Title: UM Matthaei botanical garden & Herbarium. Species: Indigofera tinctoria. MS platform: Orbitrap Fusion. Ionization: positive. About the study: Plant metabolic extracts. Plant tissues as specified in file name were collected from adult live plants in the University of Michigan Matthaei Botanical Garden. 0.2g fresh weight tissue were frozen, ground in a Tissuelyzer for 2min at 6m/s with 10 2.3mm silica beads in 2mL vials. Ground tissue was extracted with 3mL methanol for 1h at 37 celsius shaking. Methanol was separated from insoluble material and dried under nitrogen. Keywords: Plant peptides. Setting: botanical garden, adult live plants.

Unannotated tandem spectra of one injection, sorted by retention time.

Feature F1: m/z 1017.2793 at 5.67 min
strong, >15%: 547.1132; 120.0444 | weak, <15%: 428.0767; 369.0869; 85.0290; 261.0658; 129.0547; 503.1216; 71.0499; 529.0995; 395.0622; 409.0819; 747.7005; 505.1029; 188.0160; 204.0589; 352.1930; 111.0447; 89.9188

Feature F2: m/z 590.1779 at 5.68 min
strong, >15%: 291.0763; 392.1027; 132.0445; 410.1135; 263.0817; 273.0651 | weak, <15%: 279.0771; 364.1074; 261.0665; 120.0444; 201.1019; 278.0681; 247.0856; 399.7331; 382.1200; 76.9216; 121.0648; 75.0437; 287.1976

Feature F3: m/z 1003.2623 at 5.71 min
strong, >15%: 563.1083; 120.0445 | weak, <15%: 444.0707; 85.0289; 261.0665; 519.1213; 369.0860; 521.1026; 133.0496; 747.5618; 303.0497; 97.0292; 71.0500; 115.0396; 545.0966; 605.1171; 395.0677; 441.3471; 129.0542; 72.9038; 410.9807; 108.0490; 162.0500; 200.2558; 92.0501

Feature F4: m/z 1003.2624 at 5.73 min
strong, >15%: 563.1085; 120.0446; 444.0714 | weak, <15%: 85.0288; 261.0662; 521.0978; 695.1496; 97.0288; 519.1172; 71.0497; 605.1179; 129.0549; 545.0971; 369.0878; 303.0489; 115.0393; 747.6270; 92.0498; 111.0443; 263.0802; 395.0674; 427.0899; 854.2239; 133.0501; 913.2483; 359.3625; 87.0445

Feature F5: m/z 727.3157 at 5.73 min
strong, >15%: 727.3147; 317.1601 | weak, <15%: 299.1501; 175.0868; 302.1483; 336.9002; 709.4415; 336.8337; 565.2631; 312.2270; 389.2684; 467.9576; 336.8688; 199.1441; 331.3469; 213.1591; 126.9855; 315.8752; 166.8504; 178.8209

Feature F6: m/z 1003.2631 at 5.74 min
strong, >15%: 563.1085; 120.0445 | weak, <15%: 444.0728; 85.0290; 261.0649; 521.0969; 115.0392; 519.1193; 129.0546; 369.0872; 71.0498; 695.1519; 97.0289; 427.0939; 747.5463; 133.0499; 612.6460; 303.0498; 434.6548

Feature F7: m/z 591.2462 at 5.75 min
strong, >15%: 431.1475; 555.2234; 432.1549; 573.2357 | weak, <15%: 449.1573; 448.1502; 430.1388; 403.1528; 450.1641; 413.1371; 273.1810; 325.1177; 311.3073; 101.0458; 97.8984

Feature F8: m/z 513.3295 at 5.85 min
strong, >15%: 513.3293; 370.2703 | weak, <15%: 209.1203; 336.7911; 222.1270; 386.9561; 102.0840; 125.0964

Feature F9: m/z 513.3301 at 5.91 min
strong, >15%: 513.3298; 370.2698; 295.2271 | weak, <15%: 277.2175; 256.1674; 86.0608; 76.0671; 327.8863; 184.1734; 113.1236; 109.0000; 66.8985

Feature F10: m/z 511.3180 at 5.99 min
strong, >15%: 178.1590; 511.3202; 205.0612 | weak, <15%: 447.1369; 325.1906; 493.3030; 465.2382; 70.0657; 200.0950; 271.1076; 241.0953; 171.9699; 183.9437; 132.0453; 118.9255; 226.1118; 260.2199

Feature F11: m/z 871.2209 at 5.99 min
strong, >15%: 563.1080; 120.0445; 444.0703 | weak, <15%: 85.0289; 563.0192; 336.8893; 521.0978; 261.0654; 336.9250; 519.1202; 746.3283; 395.0651; 129.0553; 71.0499; 303.0507; 836.3882; 188.1300; 538.4173; 211.9809; 163.9824; 135.9150; 81.1049

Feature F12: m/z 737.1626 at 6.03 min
strong, >15%: 163.0389; 425.1124; 295.0453; 511.1137; 379.1074; 464.0621; 120.0444; 539.1086 | weak, <15%: 407.1037; 336.9226; 456.0910; 673.1448; 361.1017; 397.1188; 448.0775; 314.0431; 244.2500; 295.2575; 196.1800; 52.0027

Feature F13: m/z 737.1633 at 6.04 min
strong, >15%: 163.0390; 425.1129; 295.0450; 120.0443; 464.0605; 511.1148; 379.1081; 456.0931; 407.1025 | weak, <15%: 539.1138; 421.1174; 383.1011; 673.1459; 361.1024; 397.1149; 448.0803; 389.0927; 366.0988; 701.1414; 449.2866; 722.0566; 209.9115; 71.8832

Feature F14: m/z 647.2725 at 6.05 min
strong, >15%: 505.1845; 473.1584; 474.1661; 506.1933; 472.1501 | weak, <15%: 460.1878; 523.1949; 629.2615; 504.1771; 442.1752; 597.2331; 323.1018; 492.1758; 445.1635; 355.1295; 477.1884; 456.1560; 323.1379; 611.2531; 309.1232; 487.1740; 488.1799; 455.1483; 454.1371; 476.1801; 579.2230; 443.1783; 446.1677; 522.1898; 432.1486; 450.1696; 587.0333; 356.1348; 489.1861; 556.4181; 298.8660

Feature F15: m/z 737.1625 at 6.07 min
strong, >15%: 163.0388; 425.1127; 295.0447; 379.1092; 511.1139; 464.0605; 120.0446; 407.1024; 456.0928 | weak, <15%: 361.0964; 336.9143; 389.0913; 539.1099; 397.1176; 673.1466; 336.8787; 557.1174; 336.9478; 421.1210; 633.5430; 579.9762; 82.9106; 449.1137; 439.7009; 382.9706; 121.8934; 119.1144; 126.9128; 70.0658; 227.1439

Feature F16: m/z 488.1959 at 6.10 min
strong, >15%: 112.0508; 227.0833; 488.2011; 135.0805 | weak, <15%: 336.8473; 173.0968; 183.0567; 336.8833; 305.0938; 191.1048; 95.0481; 336.8128; 177.0910; 71.0853; 53.0587

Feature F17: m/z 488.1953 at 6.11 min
strong, >15%: 112.0508; 227.0832; 488.1895; 135.0805 | weak, <15%: 183.0572; 375.9427; 231.9240; 166.1777; 305.0925; 63.0163

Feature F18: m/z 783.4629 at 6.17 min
strong, >15%: 322.2126; 393.2498; 589.3698; 209.1278; 86.0970; 181.1335; 381.2492; 268.1642; 185.1283 | weak, <15%: 506.3339; 607.3818; 457.3684; 227.1776; 215.1400; 253.1901; 125.8912; 67.9995; 59.0676

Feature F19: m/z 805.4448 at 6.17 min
strong, >15%: 805.4398 | weak, <15%: 590.3381; 336.9283; 547.2861; 646.3893; 746.2623; 336.9648; 336.8927; 559.7018; 467.0502; 589.7702; 354.0907; 302.9377; 65.0252; 75.0023

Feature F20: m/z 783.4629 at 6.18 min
strong, >15%: 322.2122; 393.2497; 209.1286; 589.3705; 86.0969; 181.1335; 381.2522 | weak, <15%: 268.1658; 185.1283; 215.1390; 506.3358; 607.3773; 336.9381; 286.1756; 365.2557; 336.9015; 294.2166; 399.2597; 253.1906; 307.1757; 670.5940; 645.2269; 298.2125; 381.2953; 325.1877; 82.9146; 781.0200; 346.3792; 726.7824; 319.0587; 429.4690; 692.2449; 360.1970; 166.8642; 199.1793; 262.3191

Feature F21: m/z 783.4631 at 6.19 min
strong, >15%: 322.2129; 393.2495; 209.1289; 589.3720; 381.2509; 86.0971; 181.1342 | weak, <15%: 185.1282; 268.1652; 506.3306; 286.1774; 227.1752; 476.2867; 294.2181; 550.3848; 486.2620; 179.8035; 120.9992; 267.2770; 81.9781

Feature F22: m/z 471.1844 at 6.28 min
strong, >15%: 471.1847; 281.0995; 299.1099; 367.1366 | weak, <15%: 385.1463; 195.0633; 305.0911; 277.0973; 213.0736; 84.0814; 336.9908; 336.9557; 336.9192; 107.9913; 403.9140; 283.0549; 405.8370; 249.9722; 337.0391

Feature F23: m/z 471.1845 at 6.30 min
strong, >15%: 471.1836; 281.0996; 299.1101 | weak, <15%: 367.1363; 385.1461; 195.0628; 305.0918; 213.0733; 277.0969; 336.9620; 336.9967; 336.9275; 381.2979; 293.9115; 342.1502; 298.1370; 385.9832; 241.1987; 90.9247; 156.0277; 82.9201

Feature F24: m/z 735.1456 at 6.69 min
strong, >15%: 163.0389; 423.0973; 573.1140; 441.1079; 483.1177; 379.1086; 735.1461 | weak, <15%: 120.0446; 303.0755; 337.0371; 405.0876; 145.0285; 337.0012; 304.0581; 670.6454; 337.0739; 555.0945; 359.0330; 78.1081

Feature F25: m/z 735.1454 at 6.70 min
strong, >15%: 423.0970; 163.0390; 573.1147; 441.1053; 483.1177; 379.1089 | weak, <15%: 735.1420; 120.0446; 405.0869; 303.0760; 329.8616; 267.9716; 126.8571; 97.8578; 111.8771; 58.0606

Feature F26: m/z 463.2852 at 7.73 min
strong, >15%: 339.1589; 207.0990; 177.0883; 253.1405; 275.1639; 219.1015 | weak, <15%: 283.1506; 283.0969; 163.0726; 269.1357; 239.1250; 315.1774; 69.0705; 395.2211; 329.1938; 407.2228; 265.0854; 151.0392; 105.0701; 327.1594; 301.1615; 337.1419; 131.1064

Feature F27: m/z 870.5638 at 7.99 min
strong, >15%: 870.5635; 592.2664 | weak, <15%: 591.2599; 531.2391; 519.2388; 520.2468; 533.2549; 548.2777; 593.2750; 459.2177; 838.5389; 492.2519; 560.2404; 460.2248; 532.2438; 516.2521; 245.1378; 511.3997; 184.0734; 227.1271; 505.2227; 341.3042; 559.2361; 503.2450; 690.6407; 577.2431

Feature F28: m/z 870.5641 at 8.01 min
strong, >15%: 870.5635; 592.2665 | weak, <15%: 591.2601; 519.2389; 531.2390; 520.2463; 533.2544; 548.2783; 593.2755; 459.2178; 838.5362; 245.1382; 460.2256; 492.2516; 341.3051; 511.3998; 560.2405; 227.1280; 532.2446; 516.2488; 184.0737; 503.2457; 559.2356; 505.2201; 855.5406; 576.2778; 594.2777

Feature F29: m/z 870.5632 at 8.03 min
strong, >15%: 870.5636; 592.2665 | weak, <15%: 591.2601; 531.2392; 519.2389; 520.2466; 548.2777; 533.2545; 593.2754; 838.5391; 459.2176; 460.2245; 492.2518; 560.2402; 532.2437; 245.1382; 516.2501; 511.4004; 227.1278; 341.3044; 184.0736; 559.2350; 505.2214; 503.2441; 594.2794

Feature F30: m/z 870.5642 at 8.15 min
strong, >15%: 870.5638; 592.2665 | weak, <15%: 591.2599; 531.2388; 519.2387; 520.2463; 548.2781; 533.2548; 593.2756; 838.5373; 459.2169; 492.2516; 460.2249; 560.2411; 532.2441; 516.2537; 505.2230; 559.2314; 503.2453; 184.0729; 594.2779

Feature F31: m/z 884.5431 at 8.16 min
strong, >15%: 884.5417; 605.2394; 545.2188; 606.2458; 533.2179 | weak, <15%: 547.2332; 534.2253; 562.2566; 852.5167; 574.2211; 607.2550; 474.2050; 546.2250; 517.2225; 473.1941; 530.2324; 506.2305; 573.2133; 746.3948; 590.2543; 670.5432; 593.2670; 283.0189; 529.2219; 500.2199; 277.2180; 608.2638; 502.2351

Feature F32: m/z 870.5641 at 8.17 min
strong, >15%: 870.5635; 592.2666 | weak, <15%: 591.2601; 531.2391; 519.2391; 520.2462; 548.2780; 533.2547; 593.2758; 838.5391; 459.2174; 492.2520; 460.2250; 560.2413; 532.2439; 516.2516; 505.2227; 503.2436; 559.2358; 184.0732

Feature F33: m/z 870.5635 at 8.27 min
strong, >15%: 870.5634; 592.2664 | weak, <15%: 591.2601; 519.2387; 531.2388; 520.2466; 548.2777; 533.2545; 593.2758; 838.5383; 459.2176; 492.2523; 460.2249; 560.2405; 532.2438; 516.2513; 505.2187; 184.0735; 503.2452; 559.2307

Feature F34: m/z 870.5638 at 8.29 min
strong, >15%: 870.5631; 592.2664 | weak, <15%: 591.2599; 531.2391; 519.2390; 520.2465; 533.2543; 548.2778; 593.2757; 838.5383; 459.2173; 492.2529; 460.2249; 560.2405; 532.2430; 516.2523; 505.2205; 559.2347; 503.2434; 184.0738; 594.2803

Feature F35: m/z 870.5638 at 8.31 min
strong, >15%: 870.5626; 592.2664 | weak, <15%: 591.2600; 531.2392; 519.2386; 520.2465; 548.2780; 533.2548; 593.2749; 838.5399; 459.2175; 492.2509; 460.2248; 532.2435; 560.2413; 516.2486; 505.2212; 503.2433; 594.2810; 184.0729; 559.2357; 690.6422

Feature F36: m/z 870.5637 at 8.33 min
strong, >15%: 870.5621; 592.2661 | weak, <15%: 591.2604; 531.2391; 519.2388; 520.2467; 548.2777; 533.2545; 593.2758; 838.5369; 459.2175; 492.2520; 460.2253; 560.2422; 532.2435; 516.2525; 184.0738; 503.2442; 594.2750; 559.2354; 505.2249; 708.6499

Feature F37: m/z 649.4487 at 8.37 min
strong, >15%: 223.1301; 177.0883; 253.1406; 207.0989; 193.1197 | weak, <15%: 269.1724; 299.1825; 369.2249; 131.1070; 283.1501; 59.0500; 297.1656; 251.1248; 339.2141; 267.1572; 80.0254; 75.0447; 239.1612

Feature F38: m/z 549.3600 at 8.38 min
strong, >15%: 177.0883; 207.0988; 253.1406; 223.1301; 163.0726; 239.1249; 269.1355 | weak, <15%: 283.1510; 179.1041; 209.1143; 315.1773; 193.1195; 369.2239; 131.1068; 251.1252; 325.1979; 59.0499; 83.0861; 255.1553; 57.0707; 95.0859; 71.0860; 97.1016; 69.0705; 285.1667; 299.1829; 109.1014; 85.1017; 297.1669; 81.0704; 355.2072; 223.1529; 293.1721; 301.1611; 337.1992; 123.1173

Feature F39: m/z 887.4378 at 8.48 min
strong, >15%: 333.1507; 469.1438 | weak, <15%: 573.4873; 313.2736; 591.2615; 609.2665; 645.4160; 608.2567; 334.9620; 465.1674; 314.9557; 335.1675; 331.1326; 531.2377; 507.1846; 365.1453; 747.7479; 763.7764; 335.2606; 377.4200; 389.1800; 402.9965; 85.0288; 625.3837; 398.0109; 122.8927; 357.2765; 103.9854; 106.8712; 126.1478

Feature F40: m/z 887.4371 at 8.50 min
strong, >15%: 333.1509; 469.1454 | weak, <15%: 573.4897; 591.2610; 313.2733; 645.4206; 465.1726; 335.2579; 331.1363; 314.9608; 119.0483; 296.9444; 149.0531; 203.0396; 97.1019; 89.0819

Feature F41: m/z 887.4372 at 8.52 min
strong, >15%: 333.1508; 469.1441 | weak, <15%: 573.4866; 313.2736; 337.0018; 591.2644; 337.0358; 645.4236; 746.4007; 846.2448; 159.8253; 337.0774; 609.2087; 585.4091; 440.4457; 218.0513; 329.3619; 62.0857
